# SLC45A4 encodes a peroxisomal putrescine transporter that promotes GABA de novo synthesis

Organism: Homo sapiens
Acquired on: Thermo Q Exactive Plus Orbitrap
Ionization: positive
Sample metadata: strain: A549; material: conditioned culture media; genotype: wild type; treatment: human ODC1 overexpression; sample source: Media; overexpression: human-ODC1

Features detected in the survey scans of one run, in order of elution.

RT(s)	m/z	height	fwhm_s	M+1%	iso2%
1072	230.248	1.1e5	21	-	-
1072	372.259	5.9e4	215	-	-
1072	196.133	5.1e4	37	-	-
1072	399.178	4.6e4	67	-	-
1072	217.118	4.6e4	10	-	-
1072	139.075	4.3e4	6	-	-
1072	194.139	3.8e4	36	-	-
1072	234.134	1.7e5	184	-	-
1072	233.078	8.7e4	44	-	-
1072	240.180	6.6e4	178	-	-
1072	244.227	5.7e4	146	-	-
1072	227.212	5.7e4	145	-	-
1072	268.175	4.7e4	16	-	-
1072	211.133	4.5e4	9	-	-
1072	302.196	4.2e4	11	-	-
1072	137.096	4.1e4	16	-	-
1072	181.122	4.0e4	8	-	-
1072	228.159	3.9e4	28	-	-
1072	266.160	3.9e4	6	-	-
1073	123.081	9.3e4	160	-	-
1073	95.086	5.4e4	66	-	-
1073	191.164	3.8e4	4	-	-
1073	163.133	1.9e5	253	-	-
1073	126.055	4.2e4	4	-	-
1074	182.118	1.5e5	499	-	-
1074	365.136	1.3e5	106	-	-
1074	326.217	7.4e4	180	-	-
1074	150.091	5.8e4	85	-	-
1074	402.358	5.5e4	6	-	-
1074	222.149	5.4e4	79	-	-
1074	449.337	4.8e4	6	-	-
1074	209.154	4.8e4	6	-	-
1074	239.164	4.4e4	18	-	-
1074	243.083	4.0e4	2	-	-
1074	327.201	4.0e4	6	-	-
1074	429.369	4.0e4	5	-	-
1074	222.170	3.9e4	11	-	-
1074	406.280	1.3e5	37	-	-
1074	143.082	3.9e4	15	-	-
1075	180.138	4.6e4	221	-	-
1075	121.101	4.4e4	4	-	-
1075	94.066	4.3e4	17	-	-
1075	168.138	4.3e4	4	-	-
1075	142.123	4.0e4	11	-	-
1075	261.110	1.9e5	68	-	-
1075	392.264	1.1e5	70	-	-
1075	416.374	8.0e4	12	-	-
1075	414.270	6.2e4	34	-	-
1075	384.326	5.8e4	10	-	-
1075	276.196	5.3e4	28	-	-
1075	132.066	4.0e4	6	-	-
1075	212.164	1.0e5	457	-	-
1075	413.266	8.4e4	8	-	-
1075	240.131	7.5e4	33	-	-
1075	154.123	7.4e4	138	-	-
1075	289.293	4.7e4	15	-	-
1075	210.185	4.6e4	10	-	-
1075	209.173	4.1e4	7	-	-
1075	191.128	3.8e4	6	-	-
1076	282.191	7.6e4	342	-	-
1076	256.154	6.8e4	152	-	-
1076	181.134	5.0e4	208	-	-
1076	108.081	4.4e4	30	-	-
1077	179.128	4.6e4	19	-	-
1077	354.264	4.7e4	94	-	-
1078	151.087	5.6e4	40	-	-
1078	154.086	4.0e4	10	-	-
1079	180.102	1.0e5	60	-	-
1079	186.149	4.6e4	81	-	-
1079	192.138	4.3e4	15	-	-
1079	170.118	1.9e5	414	-	-
1079	477.369	7.6e4	8	-	-
1079	481.317	5.9e4	4	-	-
1079	430.265	4.0e4	8	-	-
1079	195.186	4.0e4	15	-	-
1080	488.395	2.2e5	8	34	-
1080	420.319	1.5e5	8	-	-
1080	337.105	1.5e5	124	-	-
1080	198.149	9.9e4	169	-	-
1080	237.144	8.5e4	658	-	-
1080	274.274	7.3e4	28	-	-
1080	441.297	1.7e5	8	29	-
1080	107.967	5.2e4	49	-	-
1080	493.350	5.1e4	6	-	-
1080	240.884	4.5e4	18	-	-
1080	123.092	4.4e4	16	-	-
1080	253.044	4.2e4	33	-	-
1080	246.170	4.0e4	23	-	-
1081	162.091	4.7e4	39	-	-
1081	139.075	4.0e4	8	-	-
1081	185.081	3.8e4	3	-	-
1082	185.129	6.1e4	554	-	-
1082	184.133	6.1e4	397	-	-
1082	126.092	4.0e4	22	-	-
1083	284.331	3.9e4	12	-	-
1084	123.100	1.2e5	40	-	-
1084	244.263	8.7e4	23	-	-
1084	425.362	4.5e4	5	-	-
1084	139.095	4.0e4	35	-	-
1084	338.108	3.9e4	2	-	-
